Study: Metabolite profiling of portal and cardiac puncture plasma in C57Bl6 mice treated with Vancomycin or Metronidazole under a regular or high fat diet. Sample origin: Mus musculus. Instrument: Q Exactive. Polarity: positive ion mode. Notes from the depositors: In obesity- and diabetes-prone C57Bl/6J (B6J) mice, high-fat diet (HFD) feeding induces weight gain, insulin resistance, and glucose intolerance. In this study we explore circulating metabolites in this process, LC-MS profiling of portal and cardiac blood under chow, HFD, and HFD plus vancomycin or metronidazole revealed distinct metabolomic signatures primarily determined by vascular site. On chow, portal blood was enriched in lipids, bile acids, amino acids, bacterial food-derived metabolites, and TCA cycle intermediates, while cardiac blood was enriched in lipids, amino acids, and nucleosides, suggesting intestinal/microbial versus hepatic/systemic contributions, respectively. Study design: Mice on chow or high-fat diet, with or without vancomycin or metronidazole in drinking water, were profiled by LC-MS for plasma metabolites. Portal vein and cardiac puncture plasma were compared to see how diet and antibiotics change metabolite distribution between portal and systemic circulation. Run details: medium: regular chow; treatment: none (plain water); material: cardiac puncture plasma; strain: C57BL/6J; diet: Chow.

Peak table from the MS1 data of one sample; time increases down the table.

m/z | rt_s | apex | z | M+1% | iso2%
203.051 | 21 | 2.3e5 | - | - | -
184.180 | 21 | 5.0e5 | 1 | 10 | -
186.195 | 21 | 4.6e5 | 1 | 13 | -
216.242 | 21 | 3.7e5 | - | - | -
758.561 | 21 | 3.7e5 | 1 | 47 | -
104.106 | 21 | 3.4e5 | - | - | -
188.211 | 21 | 2.6e5 | - | - | -
183.161 | 21 | 1.9e5 | - | - | -
205.051 | 21 | 1.8e5 | - | - | -
171.184 | 21 | 2.2e6 | 1 | 10 | -
199.216 | 21 | 1.6e6 | 1 | 11 | 9
240.242 | 21 | 1.6e6 | 1 | 13 | -
141.138 | 21 | 1.6e6 | 1 | 8 | -
242.257 | 21 | 1.6e6 | 1 | 14 | -
117.138 | 21 | 9.6e5 | 1 | 7 | -
111.091 | 21 | 7.6e5 | - | - | -
118.122 | 21 | 7.2e5 | - | - | -
130.158 | 21 | 5.3e5 | 1 | 8 | -
212.211 | 21 | 5.3e5 | 1 | 13 | -
118.064 | 21 | 4.4e5 | - | - | -
87.091 | 21 | 4.0e5 | - | - | -
157.169 | 21 | 3.8e5 | - | - | -
187.216 | 21 | 3.6e5 | - | - | -
116.106 | 21 | 3.4e5 | - | - | -
212.073 | 21 | 3.0e5 | 1 | 12 | 20
156.149 | 21 | 3.0e5 | - | - | -
187.179 | 21 | 2.7e5 | - | - | -
75.093 | 21 | 2.6e5 | - | - | -
244.273 | 21 | 2.4e5 | - | - | -
146.153 | 21 | 2.3e5 | - | - | -
113.107 | 21 | 2.1e5 | - | - | -
143.958 | 21 | 2.1e5 | - | - | -
118.085 | 21 | 1.9e5 | - | - | -
185.164 | 21 | 1.7e5 | - | - | -
144.137 | 21 | 1.5e6 | - | - | -
88.075 | 21 | 4.1e5 | - | - | -
101.119 | 21 | 3.5e5 | - | - | -
328.230 | 22 | 3.1e5 | - | - | -
240.179 | 22 | 1.2e6 | 1 | 10 | -
284.204 | 22 | 5.6e5 | 1 | 19 | -
163.132 | 23 | 9.1e5 | - | - | -
135.101 | 23 | 3.6e5 | - | - | -
196.153 | 24 | 5.8e5 | - | - | -
146.979 | 24 | 4.2e5 | 1 | 6 | -
111.020 | 24 | 2.1e5 | - | - | -
103.131 | 25 | 7.6e5 | - | - | -
144.981 | 25 | 7.5e5 | - | - | -
86.096 | 26 | 2.7e5 | - | - | -
296.043 | 27 | 5.6e5 | - | - | -
103.130 | 27 | 5.4e5 | - | - | -
111.020 | 28 | 2.7e5 | - | - | -
140.995 | 30 | 2.2e5 | - | - | -
186.980 | 32 | 4.4e5 | - | - | -
135.101 | 33 | 3.3e5 | - | - | -
130.060 | 33 | 2.9e5 | - | - | -
171.148 | 34 | 5.3e5 | - | - | -
111.020 | 35 | 3.3e5 | - | - | -
130.060 | 35 | 3.1e5 | - | - | -
171.148 | 38 | 5.2e5 | - | - | -
111.020 | 38 | 3.4e5 | - | - | -
130.060 | 39 | 3.7e5 | - | - | -
145.169 | 40 | 3.7e5 | - | - | -
163.132 | 40 | 8.5e5 | - | - | -
79.021 | 40 | 9.3e5 | - | - | -
100.075 | 41 | 2.4e5 | 1 | 7 | -
171.148 | 42 | 5.7e5 | - | - | -
79.021 | 43 | 9.8e5 | - | - | -
130.060 | 43 | 4.0e5 | - | - | -
74.096 | 44 | 2.6e6 | - | - | -
171.148 | 44 | 5.5e5 | - | - | -
130.060 | 45 | 3.9e5 | - | - | -
114.091 | 46 | 2.3e5 | - | - | -
171.148 | 46 | 5.6e5 | - | - | -
130.060 | 46 | 4.4e5 | - | - | -
111.020 | 47 | 2.7e5 | - | - | -
74.096 | 48 | 1.6e6 | - | - | -
111.020 | 49 | 3.2e5 | - | - | -
184.984 | 49 | 1.1e6 | - | - | -
130.060 | 49 | 4.7e5 | - | - | -
114.091 | 49 | 2.4e5 | - | - | -
139.987 | 49 | 1.8e5 | - | - | -
223.987 | 50 | 4.2e5 | - | - | -
226.011 | 50 | 3.2e5 | - | - | -
130.060 | 51 | 4.8e5 | - | - | -
163.132 | 51 | 8.4e5 | - | - | -
74.096 | 51 | 1.2e6 | - | - | -
245.074 | 51 | 1.8e5 | - | - | -
111.020 | 53 | 2.9e5 | - | - | -
79.021 | 53 | 9.2e5 | - | - | -
171.148 | 53 | 5.8e5 | - | - | -
130.060 | 53 | 4.8e5 | - | - | -
163.132 | 53 | 8.3e5 | - | - | -
114.091 | 53 | 2.2e5 | - | - | -
111.020 | 54 | 3.1e5 | - | - | -
171.148 | 54 | 5.6e5 | - | - | -
173.077 | 55 | 3.5e5 | - | - | -
171.148 | 56 | 5.5e5 | - | - | -
130.060 | 56 | 5.2e5 | - | - | -
163.132 | 57 | 8.3e5 | - | - | -
144.981 | 57 | 3.9e5 | - | - | -
102.127 | 57 | 2.8e5 | - | - | -
114.091 | 57 | 2.4e5 | - | - | -
100.075 | 58 | 2.3e5 | - | - | -
177.038 | 59 | 3.6e5 | 1 | 6 | -
194.065 | 59 | 2.7e5 | 1 | 7 | -
171.148 | 59 | 5.9e5 | - | - | -
255.063 | 60 | 2.2e5 | 1 | 17 | -
130.060 | 60 | 4.8e5 | - | - | -
243.100 | 60 | 6.5e5 | 1 | 16 | -
340.082 | 60 | 4.9e5 | 1 | 17 | -
111.020 | 60 | 3.5e5 | - | - | -
266.047 | 62 | 3.5e5 | - | - | -
337.140 | 62 | 1.8e5 | - | - | -
269.007 | 62 | 5.9e5 | 1 | 11 | 5
281.078 | 62 | 4.1e5 | 1 | 10 | 5
236.021 | 62 | 3.7e5 | - | - | -
163.132 | 63 | 8.0e5 | - | - | -
134.059 | 63 | 9.4e5 | 1 | 9 | -
151.096 | 64 | 1.9e6 | - | - | -
250.036 | 64 | 4.9e5 | 1 | 9 | -
111.020 | 64 | 3.4e5 | - | - | -
250.986 | 64 | 1.4e6 | - | - | -
131.533 | 64 | 3.3e5 | - | - | -
370.352 | 65 | 1.8e5 | 1 | 14 | -
162.054 | 67 | 1.0e6 | 1 | 10 | -
242.010 | 67 | 2.9e5 | 1 | 10 | 5
369.349 | 67 | 6.0e5 | - | - | -
111.020 | 67 | 3.4e5 | - | - | -
168.122 | 67 | 4.4e5 | - | - | -
196.125 | 68 | 2.3e5 | - | - | -
130.060 | 70 | 5.0e5 | - | - | -
195.122 | 72 | 2.7e6 | - | - | -
239.147 | 72 | 9.3e5 | - | - | -
241.002 | 72 | 8.0e5 | - | - | -
256.174 | 72 | 4.1e5 | - | - | -
163.132 | 72 | 7.9e5 | - | - | -
111.020 | 72 | 3.6e5 | - | - | -
473.954 | 72 | 1.8e5 | - | - | -
130.060 | 73 | 5.6e5 | - | - | -
201.975 | 74 | 2.1e5 | - | - | -
144.981 | 75 | 3.1e5 | - | - | -
146.979 | 75 | 2.3e5 | - | - | -
171.148 | 77 | 5.7e5 | - | - | -
296.043 | 78 | 3.1e5 | - | - | -
190.049 | 78 | 2.4e5 | 1 | 14 | -
130.060 | 78 | 5.8e5 | - | - | -
300.199 | 78 | 3.8e5 | - | - | -
173.077 | 78 | 2.7e5 | - | - | -
85.039 | 78 | 2.6e5 | - | - | -
114.091 | 78 | 2.2e5 | - | - | -
212.148 | 78 | 2.2e5 | - | - | -
130.060 | 79 | 5.8e5 | - | - | -
114.986 | 79 | 4.5e5 | - | - | -
217.103 | 80 | 2.6e5 | 1 | 11 | -
114.986 | 81 | 6.5e5 | - | - | -
163.132 | 81 | 6.7e5 | - | - | -
140.106 | 82 | 2.4e5 | 1 | 10 | -
114.986 | 82 | 7.2e5 | - | - | -
344.225 | 83 | 1.7e5 | 1 | 18 | -
504.792 | 84 | 2.4e5 | - | - | -
310.887 | 84 | 9.1e5 | - | - | -
114.986 | 84 | 8.9e5 | - | - | -
116.984 | 84 | 8.8e5 | - | - | -
312.885 | 84 | 8.6e5 | - | - | -
506.790 | 84 | 4.6e5 | - | - | -
508.788 | 84 | 4.5e5 | - | - | -
409.837 | 84 | 2.6e5 | - | - | -
510.786 | 84 | 2.2e5 | - | - | -
114.091 | 84 | 2.1e5 | - | - | -
605.740 | 84 | 1.9e5 | - | - | -
314.883 | 84 | 2.7e5 | - | - | -
213.936 | 84 | 1.8e5 | - | - | -
411.835 | 84 | 1.8e5 | - | - | -
171.148 | 85 | 4.5e5 | - | - | -
308.889 | 85 | 3.0e5 | - | - | -
131.533 | 85 | 4.0e5 | - | - | -
111.020 | 85 | 3.7e5 | - | - | -
283.173 | 85 | 1.8e5 | - | - | -
293.209 | 90 | 3.4e5 | - | - | -
696.588 | 90 | 2.5e5 | - | - | -
296.228 | 90 | 2.1e5 | - | - | -
277.214 | 91 | 3.1e5 | 1 | 21 | -
367.333 | 91 | 6.1e5 | 1 | 33 | -
311.219 | 91 | 2.9e5 | - | - | -
295.224 | 91 | 9.9e5 | - | - | -
663.566 | 91 | 3.4e5 | 1 | 42 | -
319.224 | 91 | 2.8e5 | 1 | 26 | -
698.587 | 91 | 1.8e5 | 1 | 39 | 12
714.612 | 92 | 2.0e6 | - | - | -
776.222 | 92 | 4.4e5 | 1 | 65 | 55
610.179 | 92 | 3.1e5 | 1 | 60 | 36
700.228 | 92 | 3.1e5 | 1 | 61 | -
670.557 | 92 | 1.9e5 | 1 | 44 | -
684.197 | 92 | 1.8e5 | 1 | 63 | 43
774.243 | 92 | 1.7e5 | - | - | -
688.596 | 92 | 8.6e5 | - | - | -
682.534 | 92 | 6.9e5 | - | - | -
684.548 | 92 | 3.6e5 | 1 | 51 | -
716.620 | 92 | 3.3e5 | - | - | -
532.437 | 92 | 2.5e5 | 1 | 34 | -
708.505 | 92 | 2.3e5 | 1 | 49 | -
698.601 | 92 | 1.7e5 | 1 | 49 | 19
536.163 | 92 | 5.3e5 | 1 | 48 | 31
626.210 | 93 | 3.4e5 | 1 | 57 | 27
682.482 | 93 | 2.3e5 | - | - | -
702.205 | 93 | 6.4e5 | 1 | 68 | 47
219.173 | 93 | 3.3e5 | 1 | 16 | -
683.538 | 93 | 3.0e5 | - | - | -
383.328 | 93 | 4.6e5 | 1 | 29 | -
680.474 | 93 | 2.1e6 | 1 | 47 | -
715.616 | 93 | 1.1e6 | - | - | -
636.551 | 93 | 9.3e5 | 1 | 41 | -
634.536 | 93 | 8.0e5 | 1 | 46 | -
638.332 | 93 | 6.6e5 | 1 | 32 | 9
689.600 | 93 | 4.8e5 | - | - | -
621.305 | 93 | 4.4e5 | 1 | 35 | -
658.536 | 93 | 3.7e5 | - | - | -
656.520 | 93 | 3.2e5 | - | - | -
610.536 | 93 | 3.1e5 | 1 | 35 | -
638.567 | 93 | 2.5e5 | 1 | 46 | 16
337.271 | 93 | 2.2e5 | 1 | 26 | -
339.287 | 93 | 2.2e5 | 1 | 21 | -
628.189 | 94 | 8.2e5 | 1 | 57 | 45
447.344 | 94 | 3.5e5 | 1 | 32 | -
516.424 | 94 | 2.8e5 | 1 | 33 | -
552.194 | 94 | 2.6e5 | 1 | 45 | 28
632.520 | 94 | 1.7e5 | - | - | -
86.096 | 94 | 2.5e5 | - | - | -
682.357 | 94 | 4.8e5 | 1 | 43 | -
488.392 | 94 | 2.1e5 | 1 | 38 | -
554.172 | 94 | 7.0e5 | 1 | 47 | 35
419.313 | 94 | 4.9e5 | 1 | 30 | -
371.098 | 95 | 1.1e6 | 1 | 28 | 17
223.062 | 95 | 4.9e5 | - | - | -
72.701 | 95 | 2.7e5 | - | - | -
392.285 | 95 | 2.5e5 | - | - | -
371.313 | 95 | 2.2e5 | 1 | 26 | -
637.300 | 95 | 2.7e6 | 1 | 36 | 8
548.298 | 95 | 1.9e6 | 1 | 35 | 7
445.117 | 95 | 2.5e5 | 1 | 36 | 20
409.181 | 95 | 1.8e5 | 1 | 26 | 51
531.271 | 95 | 2.2e6 | 1 | 36 | 7
363.250 | 95 | 7.1e5 | 1 | 27 | -
463.128 | 95 | 2.6e5 | 1 | 43 | 28
475.376 | 95 | 1.8e5 | 1 | 32 | -
377.226 | 96 | 6.0e5 | 1 | 21 | -
393.203 | 96 | 4.1e5 | 1 | 25 | -
576.328 | 96 | 2.7e5 | 1 | 39 | -
448.397 | 96 | 2.1e5 | - | - | -
297.080 | 96 | 2.8e5 | - | - | -
403.230 | 96 | 2.3e5 | - | - | -
420.329 | 96 | 7.6e5 | 1 | 25 | -
544.382 | 97 | 2.4e5 | - | - | -
572.412 | 97 | 2.2e5 | 1 | 39 | -
474.376 | 97 | 2.1e5 | - | - | -
172.114 | 97 | 1.7e6 | 1 | 8 | 5
353.118 | 97 | 3.0e5 | - | - | -
788.280 | 97 | 1.9e5 | 1 | 46 | -
432.329 | 97 | 1.2e6 | 1 | 28 | 6
415.303 | 97 | 1.0e6 | 1 | 21 | -
446.345 | 97 | 2.6e5 | - | - | -
367.282 | 97 | 2.5e5 | - | - | -
349.271 | 97 | 2.1e5 | - | - | -
149.023 | 97 | 6.6e5 | - | - | -
204.086 | 97 | 4.5e5 | - | - | -
251.045 | 97 | 3.4e5 | - | - | -
460.360 | 97 | 3.1e5 | - | - | -
150.054 | 98 | 5.3e5 | - | - | -
558.396 | 98 | 3.0e5 | - | - | -
413.287 | 98 | 2.6e5 | - | - | -
489.208 | 98 | 2.1e5 | 1 | 39 | -
171.137 | 98 | 1.8e5 | - | - | -
530.366 | 98 | 1.6e6 | 1 | 31 | -
182.080 | 98 | 1.5e6 | 1 | 10 | -
337.141 | 98 | 6.2e5 | 1 | 16 | 14
704.452 | 98 | 4.2e5 | 1 | 38 | -
668.250 | 98 | 3.6e5 | - | - | -
532.381 | 98 | 2.3e5 | 1 | 31 | -
397.292 | 98 | 2.3e5 | 1 | 30 | -
395.204 | 98 | 1.8e5 | - | - | -
163.074 | 98 | 2.1e6 | 1 | 11 | -
506.236 | 98 | 1.5e6 | 1 | 32 | 6
718.467 | 98 | 1.2e6 | 1 | 45 | 12
556.271 | 98 | 7.1e5 | 1 | 29 | -
404.298 | 98 | 5.7e5 | 1 | 24 | -
279.157 | 98 | 5.7e5 | 1 | 19 | -
430.313 | 98 | 4.1e5 | 1 | 27 | -
345.254 | 98 | 3.2e5 | 1 | 25 | -
512.283 | 98 | 2.8e5 | 1 | 38 | -
387.271 | 98 | 2.4e5 | - | - | -
418.314 | 98 | 2.3e5 | - | - | -
205.085 | 98 | 2.2e5 | - | - | -
313.141 | 98 | 2.2e5 | - | - | -
343.151 | 98 | 8.8e5 | 1 | 24 | -
116.052 | 98 | 5.8e5 | - | - | -
299.256 | 98 | 4.9e5 | 1 | 22 | -
414.225 | 98 | 4.8e5 | 1 | 29 | -
360.178 | 98 | 3.6e5 | 1 | 22 | -
199.168 | 98 | 3.5e5 | - | - | -
353.136 | 98 | 3.0e5 | - | - | -
518.366 | 98 | 2.9e5 | - | - | -
341.350 | 98 | 2.7e5 | 1 | 30 | -
358.292 | 98 | 2.2e5 | - | - | -
604.437 | 98 | 1.7e5 | 1 | 52 | -
531.405 | 99 | 2.5e6 | 1 | 32 | 5
321.164 | 99 | 1.2e6 | 1 | 16 | 9
690.436 | 99 | 1.1e6 | 1 | 35 | 9
776.508 | 99 | 6.9e5 | 1 | 51 | 15
164.033 | 99 | 5.3e5 | - | - | -
227.199 | 99 | 4.0e5 | 1 | 16 | -
281.245 | 99 | 3.7e5 | - | - | -
445.365 | 99 | 3.6e5 | 1 | 27 | -
269.098 | 99 | 3.2e5 | - | - | -
390.282 | 99 | 3.1e5 | - | - | -
604.402 | 99 | 2.8e5 | 1 | 32 | -
373.256 | 99 | 2.6e5 | - | - | -
504.278 | 99 | 2.3e5 | 1 | 29 | -
446.236 | 99 | 1.9e5 | - | - | -
294.204 | 99 | 1.8e5 | - | - | -
469.386 | 99 | 1.7e5 | - | - | -
297.056 | 99 | 1.7e5 | - | - | -
264.052 | 99 | 6.3e5 | - | - | -
676.420 | 99 | 6.3e5 | 1 | 39 | -
442.168 | 99 | 4.4e5 | 1 | 26 | -
504.350 | 99 | 4.0e5 | 1 | 30 | -
330.261 | 99 | 3.5e5 | - | - | -
376.266 | 99 | 2.4e5 | - | - | -
590.386 | 99 | 2.3e5 | 1 | 36 | -
443.309 | 99 | 2.1e5 | - | - | -
576.371 | 99 | 2.0e5 | - | - | -
734.270 | 99 | 1.8e5 | 1 | 42 | -
223.168 | 99 | 6.7e5 | 1 | 13 | -
662.406 | 99 | 6.4e5 | 1 | 39 | -
184.096 | 99 | 6.1e5 | - | - | -
446.308 | 99 | 5.7e5 | 1 | 29 | -
279.230 | 99 | 5.4e5 | 1 | 23 | -
297.240 | 99 | 3.0e5 | - | - | -
452.334 | 99 | 2.8e5 | 1 | 32 | -
359.240 | 99 | 2.3e5 | - | - | -
476.355 | 99 | 2.2e5 | 1 | 29 | -
249.110 | 99 | 2.2e5 | - | - | -
748.477 | 99 | 2.0e5 | - | - | -
251.199 | 99 | 2.0e5 | - | - | -
225.183 | 99 | 1.8e5 | - | - | -
303.229 | 100 | 2.0e5 | - | - | -
487.323 | 100 | 1.7e5 | - | - | -
473.308 | 100 | 9.1e5 | 1 | 24 | -
221.152 | 100 | 6.6e5 | - | - | -
144.981 | 100 | 4.9e5 | - | - | -
648.390 | 100 | 3.6e5 | - | - | -
146.980 | 100 | 3.4e5 | - | - | -
263.126 | 100 | 2.8e5 | - | - | -
455.297 | 100 | 2.1e5 | 1 | 36 | -
590.422 | 100 | 2.0e5 | 1 | 41 | -
578.255 | 100 | 3.8e5 | - | - | -
385.344 | 100 | 2.5e5 | - | - | -
559.379 | 100 | 1.8e5 | - | - | -
460.296 | 100 | 1.8e5 | - | - | -
666.613 | 101 | 1.2e6 | 1 | 59 | 15
490.334 | 101 | 1.7e6 | 1 | 31 | 6
476.319 | 101 | 1.5e6 | 1 | 24 | -
161.132 | 101 | 3.6e5 | - | - | -
135.116 | 101 | 3.5e5 | - | - | -
614.239 | 101 | 2.8e5 | - | - | -
121.100 | 101 | 2.6e5 | - | - | -
481.274 | 101 | 2.2e5 | - | - | -
545.365 | 101 | 1.9e5 | - | - | -
446.251 | 101 | 1.9e5 | - | - | -
149.132 | 101 | 1.8e5 | - | - | -
165.090 | 101 | 1.7e5 | - | - | -
576.407 | 101 | 1.4e6 | 1 | 34 | 6
383.364 | 101 | 1.2e6 | 1 | 30 | -
459.292 | 101 | 1.1e6 | - | - | -
223.987 | 101 | 6.7e5 | - | - | -
397.380 | 101 | 5.9e5 | 1 | 39 | -
243.209 | 101 | 2.8e5 | - | - | -
502.334 | 101 | 2.5e5 | - | - | -
175.147 | 101 | 2.4e5 | - | - | -
244.132 | 101 | 2.1e5 | - | - | -
502.241 | 101 | 9.2e5 | 1 | 30 | -
413.214 | 101 | 3.9e5 | - | - | -
634.375 | 101 | 3.4e5 | - | - | -
441.282 | 101 | 2.8e5 | - | - | -
147.116 | 101 | 2.3e5 | - | - | -
391.282 | 102 | 2.2e6 | 1 | 26 | 8
467.259 | 102 | 2.2e6 | 1 | 27 | -
553.332 | 102 | 1.9e6 | 1 | 29 | 9
513.339 | 102 | 1.6e6 | 1 | 27 | 6
373.271 | 102 | 1.0e6 | 1 | 37 | -
562.391 | 102 | 7.9e5 | 1 | 32 | -
432.265 | 102 | 5.3e5 | - | - | -
355.261 | 102 | 3.4e5 | 1 | 27 | -
418.276 | 102 | 2.1e5 | - | - | -
539.316 | 102 | 4.2e5 | - | - | -
620.359 | 102 | 4.1e5 | - | - | -
546.361 | 102 | 1.8e5 | - | - | -
353.245 | 102 | 1.4e6 | 1 | 26 | -
413.250 | 102 | 8.3e5 | - | - | -
672.550 | 102 | 1.8e5 | - | - | -
517.334 | 103 | 7.7e5 | - | - | -
